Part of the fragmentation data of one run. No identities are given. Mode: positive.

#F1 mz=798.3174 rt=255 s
133.064 = 47; 151.074 = 83; 152.078 = 9; 169.086 = 11; 229.106 = 14; 295.115 = 3; 313.129 = 28; 314.122 = 6; 331.136 = 15; 331.208 = 3; 332.136 = 5; 391.164 = 8; 408.187 = 100; 409.188 = 22

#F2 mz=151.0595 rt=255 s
67.056 = 17; 77.038 = 33; 79.056 = 21; 81.028 = 5; 93.069 = 10; 95.088 = 10; 105.070 = 16; 107.048 = 65; 108.057 = 71; 109.059 = 6; 121.062 = 23; 122.072 = 9; 123.080 = 100; 124.088 = 6

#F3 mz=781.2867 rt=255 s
123.080 = 4; 133.065 = 74; 134.066 = 7; 151.075 = 100; 152.079 = 9; 169.086 = 19; 229.108 = 4; 283.130 = 3; 295.117 = 7; 313.128 = 32; 314.138 = 4; 331.138 = 10; 391.156 = 3; 523.235 = 3

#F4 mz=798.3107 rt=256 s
133.063 = 40; 134.064 = 7; 151.075 = 85; 152.079 = 11; 169.084 = 7; 229.108 = 10; 295.119 = 4; 313.128 = 26; 331.139 = 18; 332.145 = 5; 391.155 = 7; 408.186 = 100; 409.185 = 21; 410.191 = 3

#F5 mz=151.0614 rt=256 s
67.054 = 23; 77.039 = 19; 79.053 = 21; 80.059 = 7; 81.033 = 7; 91.055 = 11; 93.068 = 10; 95.050 = 8; 105.069 = 18; 107.049 = 72; 108.056 = 77; 121.066 = 20; 122.071 = 8; 123.080 = 100

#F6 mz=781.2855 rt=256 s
123.081 = 5; 133.064 = 62; 134.066 = 10; 151.075 = 100; 152.077 = 11; 169.086 = 24; 229.104 = 7; 295.113 = 7; 313.128 = 26; 314.132 = 4; 331.140 = 10; 332.140 = 3; 463.193 = 4; 523.211 = 3

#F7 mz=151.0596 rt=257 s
67.055 = 35; 77.038 = 16; 79.053 = 24; 81.069 = 14; 91.053 = 10; 93.068 = 6; 95.088 = 7; 105.070 = 17; 107.049 = 77; 108.057 = 80; 121.064 = 18; 122.071 = 10; 123.081 = 100; 124.085 = 15

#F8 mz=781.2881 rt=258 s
105.071 = 3; 123.080 = 4; 133.064 = 71; 134.068 = 5; 151.075 = 100; 152.079 = 9; 169.086 = 19; 229.108 = 5; 295.117 = 5; 301.145 = 2; 313.127 = 23; 314.132 = 4; 331.136 = 10; 463.194 = 3

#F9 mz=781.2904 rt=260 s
105.069 = 3; 123.080 = 4; 133.065 = 63; 134.069 = 6; 151.075 = 100; 152.078 = 7; 169.086 = 18; 229.106 = 6; 295.114 = 5; 313.128 = 26; 314.130 = 5; 331.136 = 10; 463.195 = 3; 523.215 = 3

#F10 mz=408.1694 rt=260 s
85.030 = 3; 91.054 = 3; 95.087 = 4; 105.070 = 16; 106.032 = 2; 106.072 = 2; 123.081 = 22; 133.065 = 14; 134.071 = 3; 135.089 = 2; 151.075 = 100; 152.080 = 11; 169.080 = 6; 329.162 = 2

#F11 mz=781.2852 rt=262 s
105.070 = 3; 123.080 = 6; 133.065 = 67; 134.068 = 7; 151.075 = 100; 152.079 = 10; 169.085 = 14; 170.090 = 2; 229.107 = 5; 295.118 = 6; 313.127 = 22; 314.127 = 3; 331.140 = 7; 463.208 = 2

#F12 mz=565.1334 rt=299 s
355.077 = 32; 379.075 = 35; 409.094 = 77; 427.099 = 100; 428.098 = 25; 445.106 = 46; 457.107 = 27; 469.109 = 29; 481.118 = 42; 493.111 = 26; 499.136 = 35; 511.118 = 63; 529.129 = 81; 547.143 = 54

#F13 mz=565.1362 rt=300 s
379.085 = 37; 397.099 = 26; 409.089 = 64; 427.105 = 100; 445.114 = 29; 457.109 = 33; 469.114 = 37; 481.110 = 32; 493.108 = 24; 499.120 = 33; 511.117 = 64; 512.131 = 36; 529.136 = 49; 547.141 = 39

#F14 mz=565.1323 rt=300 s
379.088 = 31; 397.092 = 28; 409.093 = 57; 427.104 = 100; 445.122 = 24; 451.100 = 28; 457.108 = 37; 469.108 = 36; 481.111 = 25; 499.120 = 49; 511.127 = 64; 529.134 = 64; 530.132 = 29; 547.144 = 40

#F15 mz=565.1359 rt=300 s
379.078 = 26; 391.076 = 21; 409.090 = 60; 410.094 = 21; 427.102 = 100; 428.106 = 21; 445.107 = 24; 457.110 = 19; 481.116 = 17; 493.112 = 18; 499.118 = 27; 511.129 = 48; 529.135 = 57; 547.142 = 25

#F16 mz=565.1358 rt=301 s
379.081 = 43; 409.090 = 67; 410.094 = 24; 427.103 = 100; 428.099 = 26; 445.107 = 38; 457.114 = 29; 469.119 = 31; 481.115 = 28; 499.121 = 32; 511.120 = 73; 529.132 = 83; 530.137 = 23; 547.143 = 49

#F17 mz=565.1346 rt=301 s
325.073 = 24; 379.085 = 38; 391.079 = 29; 409.092 = 85; 410.089 = 26; 427.102 = 100; 428.110 = 24; 457.121 = 33; 481.121 = 36; 499.123 = 36; 511.119 = 84; 512.130 = 24; 529.129 = 77; 547.140 = 42

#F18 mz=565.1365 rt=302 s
379.083 = 44; 391.081 = 19; 409.091 = 92; 410.094 = 23; 427.097 = 100; 428.104 = 19; 445.111 = 34; 457.109 = 31; 481.115 = 24; 499.121 = 33; 511.122 = 72; 512.128 = 24; 529.133 = 58; 547.146 = 37

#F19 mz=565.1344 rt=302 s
379.079 = 29; 409.093 = 79; 410.102 = 25; 427.102 = 100; 428.111 = 29; 445.108 = 36; 457.107 = 27; 481.115 = 37; 499.121 = 35; 511.116 = 63; 512.122 = 29; 529.134 = 74; 530.148 = 21; 547.139 = 42

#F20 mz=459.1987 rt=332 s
71.047 = 5; 121.102 = 8; 121.147 = 5; 125.051 = 5; 131.045 = 5; 147.039 = 7; 149.095 = 100; 150.100 = 10; 167.114 = 15; 177.057 = 17; 247.166 = 4; 293.145 = 5; 311.149 = 20; 311.280 = 5

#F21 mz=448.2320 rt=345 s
107.093 = 7; 123.077 = 6; 125.096 = 11; 143.106 = 100; 144.109 = 9; 159.075 = 8; 215.141 = 9; 233.159 = 12; 249.150 = 7; 251.168 = 26; 252.167 = 10; 269.172 = 23; 287.051 = 42; 288.055 = 9

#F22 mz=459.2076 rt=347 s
93.070 = 6; 111.041 = 7; 121.100 = 6; 149.096 = 100; 150.096 = 12; 163.031 = 8; 167.106 = 14; 167.155 = 5; 168.118 = 5; 177.053 = 22; 293.137 = 9; 294.143 = 6; 311.151 = 32; 312.151 = 7

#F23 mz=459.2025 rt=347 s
93.071 = 5; 113.064 = 6; 121.102 = 8; 149.095 = 100; 150.098 = 9; 163.033 = 4; 167.110 = 18; 177.054 = 20; 293.133 = 12; 294.134 = 3; 311.146 = 22; 311.264 = 4; 312.150 = 4

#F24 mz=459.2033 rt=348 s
93.070 = 6; 111.045 = 4; 113.060 = 5; 121.099 = 7; 131.070 = 5; 145.051 = 5; 149.096 = 100; 150.097 = 13; 167.106 = 28; 177.055 = 21; 293.139 = 14; 294.140 = 6; 311.150 = 27; 312.147 = 7

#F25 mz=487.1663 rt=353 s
109.111 = 1; 113.062 = 2; 131.068 = 1; 145.028 = 4; 177.055 = 100; 178.059 = 12; 179.057 = 1; 195.077 = 1; 233.085 = 2; 321.091 = 6; 322.095 = 1; 339.105 = 11; 339.165 = 2; 340.120 = 3

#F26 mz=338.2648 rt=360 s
69.067 = 3; 72.082 = 3; 101.072 = 5; 110.101 = 5; 145.026 = 9; 163.036 = 4; 177.055 = 22; 178.058 = 4; 180.176 = 100; 181.177 = 20; 258.138 = 3; 289.188 = 3

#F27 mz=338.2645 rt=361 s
81.033 = 2; 85.041 = 3; 100.075 = 3; 101.073 = 5; 105.072 = 4; 145.026 = 10; 177.056 = 11; 178.056 = 3; 180.174 = 100; 181.182 = 14; 315.014 = 4; 321.095 = 2; 338.268 = 3

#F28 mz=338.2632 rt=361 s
70.065 = 2; 81.033 = 2; 101.071 = 5; 145.032 = 4; 177.053 = 20; 178.055 = 3; 180.174 = 100; 181.178 = 16; 234.973 = 2

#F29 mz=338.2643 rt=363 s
72.077 = 2; 81.034 = 2; 100.083 = 3; 110.104 = 2; 117.034 = 2; 123.113 = 2; 145.028 = 4; 149.060 = 2; 177.056 = 17; 180.174 = 100; 181.180 = 10; 199.131 = 2

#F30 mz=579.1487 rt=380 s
71.049 = 7; 85.032 = 4; 129.072 = 7; 147.046 = 4; 207.065 = 25; 271.059 = 100; 271.231 = 4; 272.057 = 21; 369.124 = 4; 433.109 = 49; 434.112 = 15

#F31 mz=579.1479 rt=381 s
71.050 = 5; 129.055 = 8; 207.063 = 31; 271.060 = 100; 272.062 = 17; 273.057 = 4; 386.262 = 4; 395.212 = 4; 433.116 = 38; 434.110 = 14; 435.110 = 5

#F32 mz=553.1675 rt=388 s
177.053 = 100; 178.056 = 16; 179.079 = 7; 195.070 = 4; 197.078 = 5; 321.100 = 6; 339.103 = 17; 340.120 = 5; 383.238 = 3

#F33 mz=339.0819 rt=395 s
109.029 = 6; 145.026 = 38; 146.032 = 7; 177.054 = 100; 178.057 = 13; 195.062 = 6; 251.099 = 5; 251.130 = 5

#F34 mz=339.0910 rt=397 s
69.034 = 7; 81.035 = 5; 85.029 = 5; 97.027 = 6; 97.121 = 3; 99.043 = 4; 109.033 = 5; 117.032 = 7; 145.026 = 26; 146.030 = 5; 177.054 = 100; 178.056 = 12; 191.144 = 3; 246.145 = 4

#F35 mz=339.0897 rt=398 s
67.063 = 3; 69.033 = 3; 81.034 = 4; 85.027 = 3; 85.065 = 2; 97.027 = 7; 117.029 = 5; 127.050 = 2; 145.030 = 30; 177.055 = 100; 177.118 = 6; 178.059 = 12; 180.166 = 3

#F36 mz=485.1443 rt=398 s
71.049 = 26; 85.026 = 28; 127.038 = 7; 129.054 = 18; 147.066 = 8; 158.099 = 6; 177.054 = 100; 178.057 = 15; 195.067 = 6; 207.068 = 9; 237.153 = 5; 306.123 = 5; 339.105 = 17; 475.050 = 5

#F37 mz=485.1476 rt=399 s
71.049 = 26; 85.028 = 33; 86.031 = 5; 129.053 = 24; 145.032 = 6; 147.068 = 6; 148.005 = 5; 177.055 = 100; 178.057 = 20; 178.094 = 6; 207.072 = 14; 219.170 = 6; 261.090 = 6; 339.105 = 13

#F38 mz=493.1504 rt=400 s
97.029 = 7; 145.023 = 7; 177.054 = 100; 178.061 = 15; 195.082 = 5; 204.207 = 5; 209.157 = 6; 332.122 = 4; 339.105 = 30; 340.107 = 11

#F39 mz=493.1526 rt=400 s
109.028 = 5; 142.089 = 5; 163.037 = 9; 176.100 = 4; 177.055 = 100; 178.055 = 14; 195.065 = 7; 280.144 = 4; 339.107 = 32; 340.105 = 5; 341.088 = 4

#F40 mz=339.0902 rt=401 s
69.034 = 3; 81.033 = 4; 85.028 = 2; 97.027 = 7; 109.028 = 3; 117.033 = 7; 145.030 = 22; 146.034 = 2; 149.061 = 4; 177.055 = 100; 178.057 = 14; 195.072 = 2; 213.089 = 2; 321.099 = 2

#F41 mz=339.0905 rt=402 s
69.032 = 4; 81.033 = 5; 85.028 = 2; 97.028 = 7; 117.032 = 5; 145.029 = 30; 146.028 = 2; 149.060 = 3; 177.055 = 100; 178.059 = 15; 179.066 = 2; 195.065 = 3; 319.822 = 2; 321.099 = 2

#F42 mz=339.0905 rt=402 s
69.035 = 2; 81.038 = 2; 85.028 = 2; 97.027 = 6; 99.044 = 2; 117.032 = 4; 127.034 = 2; 145.029 = 26; 146.032 = 3; 149.061 = 3; 161.056 = 2; 177.053 = 100; 178.056 = 13; 195.073 = 2

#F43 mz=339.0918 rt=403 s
69.034 = 2; 81.032 = 2; 82.037 = 1; 85.029 = 3; 97.028 = 5; 117.034 = 3; 145.029 = 22; 146.033 = 3; 149.061 = 2; 177.054 = 100; 178.059 = 12; 179.064 = 1; 195.074 = 1; 303.150 = 1

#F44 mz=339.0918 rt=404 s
69.034 = 2; 85.026 = 2; 89.039 = 3; 97.028 = 8; 98.037 = 2; 99.041 = 3; 101.028 = 2; 117.032 = 4; 145.028 = 29; 146.027 = 3; 149.057 = 4; 177.054 = 100; 178.057 = 11; 195.064 = 3

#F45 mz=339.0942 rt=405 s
81.033 = 3; 87.054 = 2; 97.032 = 6; 117.032 = 4; 127.039 = 2; 145.028 = 31; 145.093 = 2; 146.028 = 5; 149.056 = 4; 177.054 = 100; 178.058 = 11; 179.055 = 2; 279.082 = 2; 283.244 = 2

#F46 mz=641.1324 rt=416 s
173.119 = 6; 177.052 = 23; 213.025 = 6; 221.089 = 5; 303.049 = 100; 304.054 = 18; 321.091 = 5; 325.087 = 4; 326.121 = 4; 339.100 = 7; 494.136 = 6; 495.252 = 6

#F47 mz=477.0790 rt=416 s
124.074 = 6; 142.089 = 5; 163.037 = 16; 175.145 = 5; 177.052 = 31; 207.060 = 8; 209.143 = 5; 213.107 = 7; 301.072 = 100; 302.072 = 46

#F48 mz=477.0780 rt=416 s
124.074 = 7; 127.042 = 4; 142.086 = 7; 163.043 = 11; 169.126 = 4; 177.052 = 13; 195.150 = 3; 301.069 = 100; 301.182 = 3; 302.071 = 19; 303.071 = 5; 315.200 = 3; 325.090 = 3

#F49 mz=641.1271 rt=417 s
163.039 = 7; 177.055 = 30; 178.058 = 4; 207.063 = 8; 303.048 = 100; 304.049 = 16; 305.044 = 4; 306.793 = 4; 331.086 = 5; 339.099 = 5; 493.144 = 7

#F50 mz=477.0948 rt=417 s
121.104 = 3; 124.075 = 5; 130.076 = 3; 142.086 = 9; 163.038 = 9; 177.056 = 12; 301.070 = 100; 301.204 = 3; 302.071 = 27; 303.071 = 4

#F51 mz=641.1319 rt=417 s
163.036 = 4; 177.055 = 36; 303.049 = 100; 303.127 = 5; 304.051 = 15; 305.055 = 4; 321.097 = 5; 325.099 = 6; 331.089 = 5; 332.077 = 6; 339.102 = 10; 493.121 = 4; 493.185 = 4; 641.140 = 7

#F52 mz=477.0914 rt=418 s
109.031 = 3; 127.052 = 3; 142.085 = 6; 163.037 = 14; 177.055 = 7; 211.170 = 3; 286.044 = 4; 301.068 = 100; 302.075 = 15; 302.137 = 6; 303.072 = 4; 347.071 = 3

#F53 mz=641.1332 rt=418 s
127.033 = 4; 145.091 = 4; 177.053 = 34; 177.181 = 4; 303.048 = 100; 304.049 = 23; 304.231 = 5; 317.063 = 4; 321.092 = 7; 331.079 = 7; 339.104 = 12; 494.128 = 4

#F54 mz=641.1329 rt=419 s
177.054 = 32; 178.058 = 8; 303.050 = 100; 303.174 = 3; 303.287 = 3; 304.052 = 28; 317.111 = 4; 317.168 = 3; 331.079 = 8; 339.108 = 6; 393.197 = 3; 433.194 = 4; 493.132 = 3

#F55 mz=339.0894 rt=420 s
70.048 = 5; 73.024 = 5; 81.032 = 5; 117.031 = 11; 145.027 = 32; 177.053 = 100; 178.061 = 7; 179.066 = 11

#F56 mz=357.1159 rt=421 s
109.028 = 7; 137.061 = 100; 138.062 = 8; 143.047 = 7; 151.037 = 14; 175.075 = 8; 177.051 = 13; 205.077 = 5; 225.138 = 7; 256.147 = 6; 273.102 = 6; 327.122 = 9

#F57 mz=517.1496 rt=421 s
107.099 = 5; 137.061 = 7; 145.032 = 6; 147.043 = 12; 177.054 = 100; 178.055 = 12; 179.070 = 17; 231.063 = 7; 247.092 = 4; 321.100 = 6; 327.116 = 9; 339.101 = 5; 355.112 = 16; 356.116 = 10

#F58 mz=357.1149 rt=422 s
85.025 = 4; 95.099 = 4; 122.024 = 4; 137.060 = 100; 137.116 = 6; 138.058 = 14; 151.039 = 18; 177.081 = 5; 177.140 = 4; 204.066 = 4; 205.090 = 4; 327.122 = 5

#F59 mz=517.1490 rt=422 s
145.028 = 4; 147.043 = 8; 153.060 = 4; 177.055 = 100; 178.054 = 9; 179.070 = 18; 231.065 = 6; 249.066 = 4; 287.109 = 4; 321.089 = 8; 327.112 = 8; 339.111 = 6; 355.116 = 28; 356.106 = 6

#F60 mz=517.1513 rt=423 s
127.035 = 6; 137.060 = 4; 145.034 = 6; 147.048 = 8; 177.054 = 100; 178.056 = 7; 179.073 = 10; 231.059 = 4; 249.077 = 4; 321.109 = 7; 327.118 = 6; 339.107 = 6; 355.113 = 19; 356.146 = 4

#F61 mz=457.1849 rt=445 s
107.088 = 7; 121.106 = 6; 133.101 = 100; 134.104 = 14; 135.082 = 6; 137.096 = 58; 138.099 = 16; 149.092 = 11; 149.132 = 16; 163.146 = 9; 173.133 = 12; 191.142 = 90; 192.142 = 16; 209.155 = 7

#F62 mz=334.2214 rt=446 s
88.039 = 100; 119.084 = 11; 125.094 = 9; 137.058 = 7; 149.130 = 8; 150.057 = 8; 159.117 = 19; 172.105 = 8; 173.131 = 14; 189.162 = 33; 213.158 = 10; 227.158 = 7; 229.198 = 21; 246.124 = 7

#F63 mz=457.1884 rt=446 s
107.090 = 10; 109.031 = 7; 109.068 = 8; 121.100 = 7; 127.042 = 13; 133.102 = 100; 135.079 = 14; 137.097 = 88; 149.130 = 18; 173.130 = 9; 177.054 = 8; 191.144 = 82; 192.148 = 13; 209.149 = 7

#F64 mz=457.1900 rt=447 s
85.025 = 5; 107.084 = 9; 109.062 = 7; 122.101 = 5; 133.101 = 100; 134.106 = 11; 135.079 = 10; 137.095 = 75; 138.099 = 6; 149.135 = 15; 150.133 = 7; 173.126 = 5; 191.142 = 91; 192.149 = 10

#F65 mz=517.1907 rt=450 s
127.042 = 8; 143.122 = 8; 151.075 = 100; 175.075 = 57; 177.059 = 8; 177.086 = 14; 207.062 = 10; 265.136 = 8; 271.060 = 18; 293.125 = 9; 305.122 = 11; 325.143 = 29; 326.142 = 12; 337.143 = 23

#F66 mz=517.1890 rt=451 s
85.030 = 8; 145.045 = 9; 151.074 = 100; 152.076 = 9; 175.078 = 42; 177.095 = 9; 199.070 = 14; 271.059 = 19; 293.116 = 9; 305.110 = 13; 306.120 = 17; 325.143 = 37; 337.142 = 21; 338.146 = 12

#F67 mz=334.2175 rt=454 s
88.039 = 100; 93.070 = 13; 105.069 = 10; 119.086 = 14; 145.102 = 10; 157.106 = 21; 159.120 = 24; 173.129 = 10; 187.147 = 16; 189.163 = 34; 211.144 = 13; 213.163 = 17; 229.194 = 18; 231.164 = 9

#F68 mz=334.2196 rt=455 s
88.039 = 100; 95.084 = 30; 119.085 = 20; 121.103 = 13; 145.103 = 15; 157.105 = 11; 159.116 = 27; 169.104 = 11; 173.132 = 14; 187.146 = 20; 189.164 = 27; 211.144 = 18; 213.162 = 23; 229.195 = 19

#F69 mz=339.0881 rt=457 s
85.027 = 7; 93.082 = 7; 97.032 = 6; 107.052 = 6; 117.033 = 6; 145.029 = 35; 146.027 = 12; 177.054 = 100; 177.122 = 6; 178.057 = 18; 223.142 = 7

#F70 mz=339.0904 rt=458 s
81.033 = 4; 85.032 = 4; 97.027 = 5; 97.060 = 2; 121.100 = 3; 137.053 = 4; 145.028 = 36; 146.031 = 3; 177.053 = 100; 178.056 = 17; 306.222 = 3

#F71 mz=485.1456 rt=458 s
71.048 = 30; 75.046 = 5; 85.028 = 46; 97.028 = 4; 107.089 = 4; 127.028 = 4; 129.057 = 17; 147.062 = 7; 175.068 = 5; 177.054 = 100; 178.058 = 15; 219.178 = 7; 305.102 = 5; 339.117 = 5

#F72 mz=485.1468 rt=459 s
71.050 = 25; 83.051 = 3; 85.029 = 31; 99.041 = 3; 129.053 = 24; 145.020 = 6; 145.051 = 3; 147.062 = 6; 177.055 = 100; 178.059 = 8; 179.067 = 4; 219.172 = 4; 233.088 = 3; 339.113 = 11

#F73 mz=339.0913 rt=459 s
85.029 = 2; 89.038 = 2; 97.027 = 5; 99.042 = 2; 117.032 = 4; 145.029 = 25; 146.029 = 3; 147.037 = 1; 149.062 = 4; 177.054 = 100; 178.058 = 15; 179.062 = 1; 179.130 = 1; 195.067 = 2

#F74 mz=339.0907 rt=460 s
69.033 = 1; 81.034 = 2; 85.030 = 1; 89.038 = 2; 97.027 = 4; 109.024 = 2; 117.033 = 5; 127.038 = 2; 145.028 = 34; 146.033 = 3; 149.058 = 4; 177.054 = 100; 178.056 = 13; 179.060 = 1

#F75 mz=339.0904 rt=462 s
69.032 = 2; 81.035 = 2; 85.027 = 4; 89.039 = 2; 97.029 = 8; 117.031 = 6; 127.038 = 2; 145.029 = 33; 146.029 = 2; 149.060 = 4; 177.055 = 100; 178.058 = 10; 178.096 = 3; 195.061 = 3

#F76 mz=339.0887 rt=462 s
69.032 = 2; 81.033 = 3; 85.026 = 2; 97.029 = 6; 104.114 = 2; 117.033 = 5; 145.028 = 28; 146.031 = 3; 149.058 = 6; 150.060 = 2; 177.054 = 100; 178.057 = 14; 179.060 = 2; 195.076 = 2

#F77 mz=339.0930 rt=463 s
69.033 = 3; 81.074 = 2; 85.026 = 3; 97.030 = 5; 99.041 = 2; 117.034 = 6; 145.029 = 24; 146.027 = 4; 149.058 = 4; 175.099 = 2; 177.055 = 100; 178.058 = 14; 195.063 = 2; 321.095 = 2

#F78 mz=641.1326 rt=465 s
145.027 = 6; 177.055 = 100; 177.136 = 5; 178.056 = 24; 199.091 = 4; 259.181 = 5; 303.042 = 18; 321.100 = 7; 339.109 = 15; 342.129 = 4; 346.156 = 4

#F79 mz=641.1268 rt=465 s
145.031 = 6; 175.048 = 3; 177.054 = 100; 178.060 = 11; 279.101 = 4; 303.051 = 17; 315.231 = 3; 321.096 = 8; 339.104 = 10; 340.111 = 6; 589.763 = 4

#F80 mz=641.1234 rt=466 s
145.026 = 4; 177.054 = 100; 178.056 = 16; 179.067 = 3; 303.052 = 16; 304.053 = 4; 312.175 = 4; 321.096 = 10; 339.106 = 13; 340.116 = 4; 607.254 = 3

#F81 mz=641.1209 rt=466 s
177.055 = 100; 178.056 = 8; 179.056 = 3; 303.054 = 17; 321.084 = 3; 339.104 = 16; 459.310 = 3

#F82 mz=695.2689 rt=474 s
97.025 = 21; 98.032 = 6; 149.100 = 5; 167.035 = 64; 168.034 = 9; 177.055 = 100; 178.056 = 13; 207.134 = 29; 245.076 = 8; 273.077 = 9; 291.084 = 97; 292.094 = 11; 299.191 = 6; 309.101 = 37

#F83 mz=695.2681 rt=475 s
97.029 = 28; 167.034 = 87; 177.055 = 85; 178.059 = 8; 207.137 = 28; 208.142 = 7; 225.151 = 7; 245.084 = 9; 273.084 = 7; 291.086 = 100; 292.089 = 15; 299.194 = 4; 309.099 = 36; 310.097 = 9

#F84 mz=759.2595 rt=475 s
163.039 = 5; 177.054 = 100; 178.056 = 10; 195.069 = 5; 233.109 = 6; 249.112 = 78; 250.111 = 15; 251.118 = 7; 267.124 = 20; 339.109 = 21; 355.104 = 10; 425.160 = 14; 426.175 = 6; 723.308 = 4

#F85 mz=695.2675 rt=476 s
97.028 = 24; 167.034 = 88; 168.039 = 6; 177.054 = 91; 178.057 = 8; 207.139 = 23; 208.140 = 6; 245.078 = 8; 273.077 = 5; 291.086 = 100; 292.088 = 21; 309.093 = 46; 310.093 = 7; 339.108 = 4

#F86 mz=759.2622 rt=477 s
177.053 = 97; 178.058 = 10; 233.136 = 7; 249.110 = 100; 250.116 = 27; 251.127 = 13; 267.125 = 30; 339.105 = 31; 340.100 = 8; 355.094 = 9; 369.153 = 7; 385.167 = 10; 425.158 = 20; 426.159 = 12

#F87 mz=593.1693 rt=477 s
71.047 = 6; 113.073 = 9; 177.054 = 11; 207.065 = 17; 208.109 = 7; 285.076 = 100; 286.081 = 23; 304.051 = 6; 431.131 = 8; 447.137 = 51; 447.251 = 7; 448.144 = 15; 575.340 = 6; 576.197 = 5

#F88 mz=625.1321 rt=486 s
163.054 = 9; 177.055 = 68; 207.066 = 17; 221.130 = 5; 257.133 = 6; 287.053 = 100; 288.054 = 30; 299.197 = 5; 301.072 = 9; 317.240 = 5; 321.093 = 5; 339.102 = 12; 544.914 = 5; 609.326 = 5

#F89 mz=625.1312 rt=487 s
177.055 = 51; 178.058 = 7; 207.063 = 16; 287.053 = 100; 288.064 = 16; 301.076 = 4; 339.104 = 6; 625.124 = 6

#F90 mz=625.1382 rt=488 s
145.026 = 4; 177.056 = 75; 178.056 = 5; 207.064 = 25; 287.055 = 100; 288.059 = 20; 289.054 = 3; 289.097 = 3; 299.194 = 5; 321.099 = 7; 322.122 = 4; 339.100 = 10; 369.112 = 7; 449.247 = 3

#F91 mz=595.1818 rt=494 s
95.084 = 2; 145.031 = 3; 147.046 = 4; 163.042 = 5; 164.044 = 3; 177.056 = 100; 178.060 = 11; 179.073 = 7; 239.083 = 2; 287.060 = 10; 321.091 = 4; 321.172 = 2; 325.095 = 2; 339.106 = 13

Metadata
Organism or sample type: Eremophila conglomerata
Instrument: micrOTOF-Q II
Preparation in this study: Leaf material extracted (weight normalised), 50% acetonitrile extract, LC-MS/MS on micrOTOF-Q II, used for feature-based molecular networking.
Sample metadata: material: leaf extract; setting: eremean; phylogenetic clade: h12
Study: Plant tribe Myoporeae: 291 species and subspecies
